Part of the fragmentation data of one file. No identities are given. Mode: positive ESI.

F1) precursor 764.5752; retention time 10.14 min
mz,intensity
56.0550,3
74.1035,3
102.1278,100
184.0736,4
287.8171,5
304.7684,4
335.9886,5
472.7043,5
520.3621,4

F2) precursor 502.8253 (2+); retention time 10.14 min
mz,intensity
88.1121,25
91.3748,6
164.9297,26
266.8781,18
273.7593,2
284.8887,49
306.8707,8
347.9498,2
368.8277,23
382.8664,2
386.8372,100
404.8480,72

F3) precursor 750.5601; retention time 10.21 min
mz,intensity
88.1121,100
184.0735,29
185.0767,6
186.0785,2

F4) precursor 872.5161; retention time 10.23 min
mz,intensity
62.9484,3
406.4325,4
540.5817,4
774.5370,100
822.0953,4

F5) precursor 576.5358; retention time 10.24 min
mz,intensity
74.9194,91
203.2066,100
359.0663,92
439.6645,100

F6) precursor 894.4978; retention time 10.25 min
mz,intensity
184.0738,6
278.0733,4
382.2009,4
551.9279,5
774.5385,100
850.6519,6
857.8149,5
894.4879,6

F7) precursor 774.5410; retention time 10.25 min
mz,intensity
184.0733,100

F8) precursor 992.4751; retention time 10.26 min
mz,intensity
110.0670,5
774.5361,100
775.5434,7
894.4915,34

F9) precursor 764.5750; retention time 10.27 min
mz,intensity
102.1278,100
172.0480,4
294.1326,4
361.2825,5
447.9242,5
626.2382,5
653.8125,5
729.8572,5
742.5402,4

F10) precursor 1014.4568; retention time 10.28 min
mz,intensity
88.9897,7
177.9010,7
470.8704,10
774.5372,100
835.8219,10
916.4694,9

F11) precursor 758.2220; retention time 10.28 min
mz,intensity
73.0469,15
91.0572,7
97.1012,3
149.0450,18
167.0555,16
184.0730,8
221.0847,10
225.0422,14
239.0946,24
281.0515,23
285.0077,3
295.1032,3
299.0616,100
311.2563,3
339.2891,13
340.2923,12
341.0176,11
344.9756,8
355.0695,31
359.0285,48
367.3199,7
368.3244,7
369.1234,3
415.0365,29
418.3075,2
419.3119,2
429.0884,23
503.1092,17

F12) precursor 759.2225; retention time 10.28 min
mz,intensity
73.0468,29
130.1336,4
149.0449,23
167.0555,22
184.0728,28
221.0840,9
222.0842,5
225.0428,24
226.0459,4
239.0951,35
240.0948,9
253.9547,5
266.9137,5
281.0512,25
282.0509,17
299.0617,100
300.0617,69
326.9604,5
340.2925,4
341.0171,6
342.1114,5
344.9734,7
355.0709,27
356.0708,27
359.0269,52
360.0277,38
408.7890,4
415.0342,23
416.0352,26
429.0888,17
430.0870,21
503.1097,7
504.1082,6
506.4714,4

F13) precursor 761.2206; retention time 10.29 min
mz,intensity
95.9817,2
119.8390,2
149.0451,2
167.0546,3
184.0732,100
185.0772,4
193.9419,2
197.8103,2
225.0435,3
299.0616,10
300.0627,14
301.0590,8
359.0277,3
360.0305,3
361.0262,3
418.0257,3
430.0894,2
431.0880,3
498.2725,2
606.8145,2
619.5641,10
620.5675,13

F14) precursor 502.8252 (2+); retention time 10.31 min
mz,intensity
70.7801,2
71.4329,3
83.7612,2
88.1122,43
90.9288,3
91.0890,2
131.0254,2
164.9300,28
186.8196,3
246.1301,3
266.8781,18
284.8886,51
306.8701,13
364.8474,3
368.8259,27
382.8653,4
384.1859,2
386.8371,100
404.8482,73
520.1353,3
589.0280,3

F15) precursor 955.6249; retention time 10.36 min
mz,intensity
86.0964,7
95.0083,4
282.9422,5
319.6684,5
349.6871,5
406.9230,4
652.5991,65
653.5905,6
776.5912,100
835.6675,88
872.6945,6

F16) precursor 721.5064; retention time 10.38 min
mz,intensity
59.0607,100
82.9436,7
94.9133,7
100.0810,8
272.1110,8
469.8060,7
514.9856,8

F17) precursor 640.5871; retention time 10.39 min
mz,intensity
56.6508,98
93.0849,99
106.4455,99
109.2717,99
117.9918,100
127.2731,90

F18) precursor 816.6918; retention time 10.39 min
mz,intensity
86.0964,2
184.0734,100
185.0769,7
186.0777,4

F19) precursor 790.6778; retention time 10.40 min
mz,intensity
86.0966,2
184.0734,100
185.0769,5
186.0780,3

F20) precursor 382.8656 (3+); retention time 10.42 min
mz,intensity
91.3748,5
142.9482,8
164.9299,66
244.8966,5
262.9073,19
266.8781,43
284.8887,100
346.8438,6
364.8544,5
382.8652,4

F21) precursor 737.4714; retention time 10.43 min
mz,intensity
74.0966,5
85.9509,4
142.9482,100
220.1987,4
227.9848,4
256.0556,4
329.6888,5
617.5176,5

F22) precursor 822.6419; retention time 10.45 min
mz,intensity
131.1421,3
180.8981,4
241.9327,4
320.8264,4
555.2116,5
579.9966,5
822.6416,100

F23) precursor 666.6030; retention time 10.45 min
mz,intensity
59.0495,99
92.9040,85
216.0960,100
463.0019,99

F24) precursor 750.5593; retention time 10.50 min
mz,intensity
88.1121,100

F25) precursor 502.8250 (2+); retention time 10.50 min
mz,intensity
88.1121,33
150.7707,2
164.9301,24
266.8787,13
284.8886,56
288.8605,3
303.8567,2
306.8682,14
344.2563,2
368.8276,20
382.8655,3
386.8371,100
404.8473,77
683.2342,3
694.7845,2
729.5502,2

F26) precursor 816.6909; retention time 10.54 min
mz,intensity
184.0733,100
185.0769,3
186.0777,2

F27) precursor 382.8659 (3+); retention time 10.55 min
mz,intensity
142.9482,9
164.9300,65
244.8959,6
262.9070,18
266.8781,46
284.8887,100
346.8456,4
364.8536,6
382.8658,2

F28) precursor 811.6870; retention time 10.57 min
mz,intensity
175.1630,3
178.9624,3
184.0734,6
252.2687,11
253.2721,4
264.2684,100
265.2720,59
282.2792,14
283.2815,5
389.7306,3
601.6061,3
613.6101,14
631.6269,22
786.7744,3
793.6710,17

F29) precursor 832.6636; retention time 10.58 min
mz,intensity
59.0494,4
184.0735,6
322.3465,3
832.6626,100

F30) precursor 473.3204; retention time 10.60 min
mz,intensity
59.0607,8
61.9369,2
80.9777,2
295.1960,2
473.3202,100

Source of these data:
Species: Homo sapiens
Acquired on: Thermo Q Exactive Orbitrap
Run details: strain: 22Rv1; material: prostate cancer cells; extract: butanol-methanol 1:1; genotype: THEM6 knockout 1 (CRISPR); chromatography: Reversed phase; Acquity CSH C18 (100 x 2.1mm, 1.7um)
Title: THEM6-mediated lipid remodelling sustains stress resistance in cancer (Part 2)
